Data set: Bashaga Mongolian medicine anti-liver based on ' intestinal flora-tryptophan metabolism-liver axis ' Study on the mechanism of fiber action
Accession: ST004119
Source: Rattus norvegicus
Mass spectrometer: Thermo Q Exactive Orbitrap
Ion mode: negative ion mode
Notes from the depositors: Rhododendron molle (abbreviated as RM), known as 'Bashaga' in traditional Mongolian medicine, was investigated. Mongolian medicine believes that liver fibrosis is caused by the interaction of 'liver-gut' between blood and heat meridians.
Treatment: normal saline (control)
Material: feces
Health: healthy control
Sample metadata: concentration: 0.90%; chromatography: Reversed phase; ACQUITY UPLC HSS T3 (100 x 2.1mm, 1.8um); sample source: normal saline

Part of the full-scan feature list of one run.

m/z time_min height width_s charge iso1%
244.8846 1.83 3.1e4 17 - -
228.9044 1.83 3.1e4 23 - -
185.8921 1.83 2.9e4 23 - -
188.9325 1.83 2.8e4 23 - -
189.8700 1.83 2.6e4 21 - -
348.8594 1.83 2.2e4 19 - -
304.8696 1.83 2.2e4 19 - -
128.0705 1.83 2.1e4 18 - -
351.7915 1.83 1.8e4 17 - -
103.9190 1.86 2.2e5 48 - -
307.8561 1.86 1.8e5 29 - -
321.0829 1.86 1.8e5 25 - -
124.8901 1.86 1.2e5 46 - -
303.0722 1.86 1.2e5 25 - -
175.0604 1.86 9.6e4 21 - -
215.8682 1.86 9.4e4 25 - -
177.8440 1.86 6.4e4 25 - -
104.9267 1.86 6.2e4 46 - -
269.9065 1.86 5.4e4 23 - -
220.8342 1.86 5.3e4 27 - -
123.9009 1.86 5.1e4 46 - -
217.8605 1.86 4.3e4 44 - -
116.9316 1.86 4.0e4 40 - -
247.8536 1.86 3.5e4 20 - -
144.9423 1.86 3.3e4 42 - -
286.8966 1.86 3.3e4 21 - -
142.8749 1.86 3.3e4 25 - -
162.9327 1.86 2.9e4 19 - -
297.7335 1.86 2.7e4 19 - -
295.8314 1.86 2.6e4 23 - -
198.8078 1.86 2.6e4 25 - -
153.0218 1.86 2.4e4 14 - -
180.9118 1.86 2.1e4 19 - -
378.7786 1.86 1.9e4 20 - -
314.8177 1.86 1.8e4 12 - -
116.9329 1.86 1.5e4 17 - -
126.0185 1.86 1.5e4 14 - -
226.9089 1.90 5.8e4 27 - -
248.9218 1.90 4.6e4 49 - -
192.9283 1.90 4.3e4 42 - -
321.9305 1.90 4.0e4 20 - -
251.0049 1.90 3.6e4 17 - -
263.8662 1.90 3.4e4 42 - -
305.8607 1.90 2.9e4 19 - -
421.0084 1.90 2.8e4 14 - -
171.8654 1.90 2.8e4 20 - -
308.8740 1.90 2.0e4 17 - -
125.8979 1.90 2.0e4 12 - -
346.8434 1.90 1.8e4 16 - -
196.8941 1.90 1.7e4 20 - -
226.8237 1.93 2.8e5 29 - -
216.8533 1.93 2.3e5 50 1 24
178.8332 1.93 2.3e5 29 - -
483.1358 1.93 2.1e5 14 - -
195.9054 1.93 2.1e5 31 - -
146.0449 1.93 1.6e5 18 - -
225.9263 1.93 1.5e5 27 - -
224.9210 1.93 1.3e5 48 - -
259.8777 1.93 1.2e5 23 - -
224.9085 1.93 1.1e5 27 - -
231.8825 1.93 1.1e5 25 - -
203.8554 1.93 9.6e4 31 - -
203.8449 1.93 9.0e4 29 - -
209.8334 1.93 8.1e4 23 - -
180.8303 1.93 7.9e4 31 - -
253.8429 1.93 6.9e4 25 - -
239.9032 1.93 6.7e4 46 - -
193.8149 1.93 6.2e4 31 - -
199.8505 1.93 6.0e4 49 - -
371.9749 1.93 5.7e4 20 - -
233.8558 1.93 4.9e4 29 - -
182.9187 1.93 4.8e4 25 - -
187.8730 1.93 4.2e4 23 - -
183.8764 1.93 3.7e4 42 - -
164.8352 1.93 3.6e4 44 - -
200.8582 1.93 3.3e4 40 - -
297.8273 1.93 2.9e4 23 - -
215.9962 1.93 2.8e4 10 - -
290.8539 1.93 2.6e4 42 - -
144.8720 1.93 2.4e4 19 - -
218.8682 1.93 2.4e4 19 - -
134.8956 1.93 2.4e4 12 - -
187.0354 1.93 2.2e4 12 - -
230.9965 1.93 2.0e4 17 - -
202.9284 1.93 1.9e4 17 - -
287.7760 1.93 1.6e4 14 - -
251.8458 1.97 3.8e5 25 - -
174.9553 1.97 3.0e5 63 - -
176.8361 1.97 2.7e5 29 - -
276.8679 1.97 2.2e5 25 - -
217.0826 1.97 1.6e5 12 - -
262.0021 1.97 1.4e5 14 - -
232.8585 1.97 1.2e5 25 - -
319.9337 1.97 1.1e5 29 - -
234.8557 1.97 8.7e4 23 - -
146.9604 1.97 7.3e4 33 - -
278.8649 1.97 7.3e4 23 - -
159.8592 1.97 6.8e4 31 - -
206.8604 1.97 6.7e4 27 - -
179.8411 1.97 6.3e4 25 - -
205.8526 1.97 5.6e4 25 - -
260.9941 1.97 5.6e4 12 - -
242.8874 1.97 5.5e4 23 - -
205.8605 1.97 5.2e4 42 - -
278.8414 1.97 4.9e4 44 - -
258.9018 1.97 4.7e4 23 - -
314.9687 1.97 4.7e4 25 - -
261.8750 1.97 4.3e4 23 - -
229.0464 1.97 4.3e4 12 - -
353.9136 1.97 3.9e4 25 - -
213.8827 1.97 3.9e4 27 - -
280.8686 1.97 3.7e4 25 - -
303.8868 1.97 3.5e4 21 - -
152.8939 1.97 3.3e4 23 - -
245.9709 1.97 3.3e4 14 - -
230.8746 1.97 3.1e4 19 - -
209.9186 1.97 3.1e4 25 - -
250.8458 1.97 2.8e4 20 - -
178.8833 1.97 2.8e4 40 - -
200.8805 1.97 2.7e4 19 - -
270.9106 1.97 2.7e4 12 - -
186.8554 1.97 2.4e4 19 - -
304.9842 1.97 2.4e4 11 - -
315.9219 1.97 2.4e4 8 - -
316.7788 1.97 2.2e4 40 - -
159.8778 1.97 2.2e4 25 - -
180.9308 1.97 2.1e4 19 - -
153.8991 1.97 1.8e4 17 - -
322.1145 2.00 2.7e5 25 - -
172.0607 2.00 1.7e5 23 - -
240.9019 2.00 1.4e5 33 - -
173.9254 2.00 9.6e4 52 - -
112.9844 2.00 7.1e4 14 - -
188.8577 2.00 6.2e4 42 - -
278.9924 2.00 6.0e4 11 - -
188.9121 2.00 4.2e4 44 - -
297.9828 2.00 3.9e4 12 - -
162.9129 2.00 3.8e4 40 - -
246.8864 2.00 3.4e4 23 - -
106.9425 2.00 3.0e4 42 - -
422.0394 2.00 2.9e4 20 - -
173.8705 2.00 2.8e4 40 - -
378.9294 2.00 2.0e4 10 - -
145.9407 2.00 1.8e4 21 - -
241.8924 2.00 1.2e4 17 - -
317.9368 2.04 1.7e5 29 - -
337.9945 2.04 1.3e5 17 - -
112.9980 2.04 4.4e4 48 - -
228.8209 2.04 3.4e4 23 - -
327.9657 2.04 2.2e4 10 - -
350.1095 2.07 2.2e5 22 1 24
711.2201 2.07 1.3e5 19 1 31
173.0559 2.07 6.8e4 20 - -
182.0452 2.07 5.3e4 17 - -
333.1308 2.07 3.6e4 15 - -
214.8589 2.07 2.5e4 42 - -
118.9974 2.07 2.4e4 42 - -
233.9722 2.10 4.2e5 9 - -
399.1146 2.10 4.0e5 12 1 14
101.0231 2.10 2.9e5 10 - -
222.9914 2.10 2.0e5 9 - -
459.1358 2.10 2.0e5 10 - -
231.0984 2.10 1.9e5 10 - -
184.0720 2.10 1.8e5 10 - -
476.1260 2.10 1.8e5 10 - -
209.0121 2.10 1.7e5 9 - -
140.0819 2.10 1.7e5 9 - -
244.9392 2.10 1.7e5 10 - -
728.2101 2.10 1.6e5 12 1 30
519.1569 2.10 1.5e5 12 1 20
355.1249 2.10 1.5e5 23 1 22
244.0462 2.10 1.5e5 15 - -
401.1304 2.10 1.4e5 8 - -
200.9491 2.10 1.4e5 12 - -
217.1190 2.10 1.4e5 9 - -
208.0281 2.10 1.3e5 10 - -
458.0615 2.10 1.2e5 12 - -
254.0708 2.10 1.1e5 9 - -
266.0707 2.10 1.1e5 10 - -
242.0781 2.10 1.1e5 10 - -
306.1128 2.10 1.0e5 9 - -
649.1835 2.10 9.8e4 9 - -
357.0500 2.10 9.1e4 9 - -
261.9293 2.10 8.4e4 12 - -
333.0955 2.10 8.3e4 10 - -
517.1776 2.10 7.7e4 10 - -
318.1307 2.10 7.7e4 10 - -
890.2624 2.10 7.2e4 9 - -
250.0392 2.10 7.1e4 9 - -
267.0182 2.10 6.9e4 14 - -
783.1506 2.10 6.8e4 12 - -
283.9983 2.10 6.6e4 9 - -
285.9425 2.10 6.6e4 9 - -
178.0172 2.10 6.5e4 8 - -
269.8793 2.10 6.5e4 10 - -
163.0062 2.10 6.5e4 8 - -
289.9369 2.10 5.9e4 10 - -
263.0344 2.10 5.6e4 12 - -
261.9418 2.10 5.5e4 15 - -
873.2726 2.10 5.5e4 9 - -
